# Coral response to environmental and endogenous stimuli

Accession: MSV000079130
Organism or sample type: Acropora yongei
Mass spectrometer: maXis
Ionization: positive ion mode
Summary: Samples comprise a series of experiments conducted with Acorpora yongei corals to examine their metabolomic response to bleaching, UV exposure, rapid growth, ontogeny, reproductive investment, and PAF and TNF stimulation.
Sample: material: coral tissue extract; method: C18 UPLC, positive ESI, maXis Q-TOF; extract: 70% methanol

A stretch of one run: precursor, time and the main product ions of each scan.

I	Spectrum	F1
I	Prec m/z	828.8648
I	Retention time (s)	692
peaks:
  226.949|10000
  352.904|4761
  430.934|4089
  363.936|3801
  336.927|2971
  362.926|2491
  158.966|2300
  404.928|2236
  354.902|2173
  218.919|2141

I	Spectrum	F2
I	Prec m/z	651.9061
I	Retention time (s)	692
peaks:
  226.952|10000
  158.963|6152
  243.940|2439
  244.979|2385
  227.953|1870
  199.946|1626
  404.919|1572
  174.937|1464
  390.292|1464
  311.013|1437

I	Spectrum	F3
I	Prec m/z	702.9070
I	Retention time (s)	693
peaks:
  226.950|10000
  362.927|4104
  430.910|2747
  158.964|1488
  294.938|1154
  227.954|695
  228.956|556
  566.878|424
  351.153|417
  360.908|417

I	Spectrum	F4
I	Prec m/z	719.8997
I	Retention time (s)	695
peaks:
  226.951|10000
  158.961|4509
  243.939|3591
  242.928|2937
  447.899|2700
  336.927|2493
  430.917|2285
  378.915|2255
  310.928|2136
  448.898|2018

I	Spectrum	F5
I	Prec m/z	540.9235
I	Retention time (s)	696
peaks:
  200.951|10000
  252.883|1770
  66.005|1471
  201.948|1471
  135.002|1447
  226.955|1396
  129.985|1372
  158.969|1272
  270.976|1272
  231.042|1247

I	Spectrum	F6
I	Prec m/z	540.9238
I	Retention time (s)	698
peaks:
  200.950|10000
  226.952|3584
  470.336|1792
  200.887|1526
  134.999|1477
  179.109|1428
  308.903|1404
  374.333|1404
  270.980|1381
  314.889|1356

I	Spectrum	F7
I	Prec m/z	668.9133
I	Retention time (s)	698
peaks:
  226.950|10000
  200.949|2751
  430.909|2507
  158.959|2397
  666.649|1716
  218.918|1608
  242.935|1499
  227.946|1471
  90.978|1444
  244.965|1444

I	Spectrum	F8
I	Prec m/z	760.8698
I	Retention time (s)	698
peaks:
  226.951|10000
  216.925|5376
  352.900|4246
  362.922|4041
  285.929|3494
  336.924|2944
  422.883|2910
  430.901|2842
  485.928|2705
  660.842|2192

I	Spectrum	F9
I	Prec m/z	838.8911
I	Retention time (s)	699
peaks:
  430.915|10000
  362.925|8018
  226.952|5664
  498.902|3008
  294.936|2313
  158.962|1935
  431.914|1782
  566.878|1694
  702.864|1151
  363.939|1011

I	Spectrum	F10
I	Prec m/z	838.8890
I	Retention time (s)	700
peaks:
  430.916|10000
  362.929|8506
  226.952|6450
  498.905|2827
  566.891|2465
  158.963|1355
  634.886|1250
  294.936|1238
  363.920|923
  499.910|900

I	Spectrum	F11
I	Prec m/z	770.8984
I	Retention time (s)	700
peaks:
  226.952|10000
  362.929|7148
  430.916|4941
  158.964|1505
  294.940|1396
  420.877|782
  682.867|693
  736.010|683
  228.958|663
  700.485|654

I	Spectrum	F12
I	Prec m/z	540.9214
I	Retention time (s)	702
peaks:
  200.952|10000
  129.986|3599
  135.004|3423
  158.960|2212
  166.100|1858
  189.052|1858
  270.976|1858
  243.947|1741
  309.158|1741
  197.975|1534

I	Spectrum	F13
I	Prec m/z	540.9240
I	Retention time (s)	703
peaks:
  200.952|10000
  197.985|1497
  319.150|1410
  107.964|1323
  200.001|1085
  227.945|1085
  366.906|1085
  158.958|1063
  264.268|1063
  135.002|1041

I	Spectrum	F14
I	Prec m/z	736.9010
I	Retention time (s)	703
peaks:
  226.949|10000
  362.924|5811
  430.911|2686
  665.558|1453
  243.947|1404
  529.035|1379
  598.849|1379
  498.889|1355
  728.821|1355
  465.339|1331

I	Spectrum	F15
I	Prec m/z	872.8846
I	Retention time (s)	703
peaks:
  226.950|10000
  430.909|5352
  362.920|3137
  498.898|2769
  500.924|2546
  566.896|2399
  669.170|2288
  242.924|2140
  542.926|2067
  461.886|2030

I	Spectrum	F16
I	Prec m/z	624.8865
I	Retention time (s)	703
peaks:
  226.951|10000
  200.952|3657
  218.916|2710
  434.888|2046
  216.919|1740
  283.258|1714
  150.119|1637
  163.031|1611
  285.930|1534
  478.856|1534

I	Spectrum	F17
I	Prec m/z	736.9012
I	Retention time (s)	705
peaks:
  226.948|10000
  362.933|3948
  430.913|2961
  158.963|2795
  302.228|2302
  447.924|2269
  150.130|2172
  227.963|2172
  734.878|2172
  259.910|2073

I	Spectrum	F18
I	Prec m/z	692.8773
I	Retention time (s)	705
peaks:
  226.950|10000
  352.896|2454
  216.926|1923
  420.903|1738
  362.922|1575
  630.553|1411
  280.977|1390
  351.214|1370
  200.953|1227
  467.858|1207

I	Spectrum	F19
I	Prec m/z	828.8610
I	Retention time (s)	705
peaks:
  226.956|10000
  430.903|4048
  362.931|3738
  692.834|3738
  626.845|3391
  294.942|3357
  556.859|2976
  488.878|2837
  624.846|2734
  760.823|2457

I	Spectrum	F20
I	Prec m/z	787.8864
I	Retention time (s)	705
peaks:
  226.952|10000
  362.932|3999
  447.906|2634
  158.964|2349
  210.118|2158
  764.185|2063
  129.988|2031
  721.998|2000
  243.945|1968
  336.924|1841

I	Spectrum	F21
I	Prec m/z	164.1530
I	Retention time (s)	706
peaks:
  134.096|10000
  135.104|7593
  148.112|2571
  149.118|2109
  107.072|1142
  120.081|1080
  121.087|679
  150.123|679
  136.108|669
  146.096|669

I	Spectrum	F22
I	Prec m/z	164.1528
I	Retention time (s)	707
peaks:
  135.105|10000
  134.096|6738
  149.119|3416
  136.107|1437
  148.112|1223
  91.053|1091
  120.079|1080
  119.072|917
  107.071|785
  108.082|591

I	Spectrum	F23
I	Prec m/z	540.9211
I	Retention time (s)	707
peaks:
  200.952|10000
  135.003|2208
  158.965|1559
  319.907|1450
  247.242|1385
  226.951|1321
  310.926|1190
  132.983|1147
  538.605|1147
  129.988|1125

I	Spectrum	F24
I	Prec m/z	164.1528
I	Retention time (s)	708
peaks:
  135.103|10000
  134.096|5396
  149.119|2598
  148.112|1932
  120.083|1781
  136.105|1705
  121.086|857
  106.060|807
  119.069|546
  131.075|546

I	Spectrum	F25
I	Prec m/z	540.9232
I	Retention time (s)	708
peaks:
  200.952|10000
  135.004|3411
  226.951|2344
  325.215|2135
  200.997|1797
  389.227|1719
  129.990|1666
  130.989|1666
  158.970|1562
  270.990|1510

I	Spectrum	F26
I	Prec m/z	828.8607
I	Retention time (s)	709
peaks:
  226.949|10000
  420.884|3958
  158.965|3469
  352.901|3171
  430.913|2874
  488.876|2791
  362.927|2439
  216.935|2032
  431.917|1761
  107.968|1544

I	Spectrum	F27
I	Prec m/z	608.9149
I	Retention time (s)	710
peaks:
  336.923|10000
  200.953|5649
  226.949|4309
  270.975|3237
  472.898|3103
  294.939|2478
  158.960|2098
  355.068|1964
  496.020|1853
  538.403|1808

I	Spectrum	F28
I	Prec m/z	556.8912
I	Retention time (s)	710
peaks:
  226.950|10000
  216.921|4304
  200.947|2727
  158.964|2460
  217.938|2433
  481.296|2085
  489.222|1685
  218.926|1577
  218.117|1444
  132.987|1364

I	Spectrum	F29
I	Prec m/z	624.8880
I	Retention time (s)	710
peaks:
  226.951|10000
  158.964|3596
  216.923|3503
  362.924|3474
  218.919|3113
  200.953|2175
  623.372|1993
  270.971|1934
  621.340|1752
  228.959|1722

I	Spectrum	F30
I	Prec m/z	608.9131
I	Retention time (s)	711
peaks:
  200.952|10000
  336.930|8027
  226.950|6704
  404.912|4480
  472.900|3718
  269.950|2507
  337.921|2310
  430.912|2225
  270.974|2085
  405.926|1971
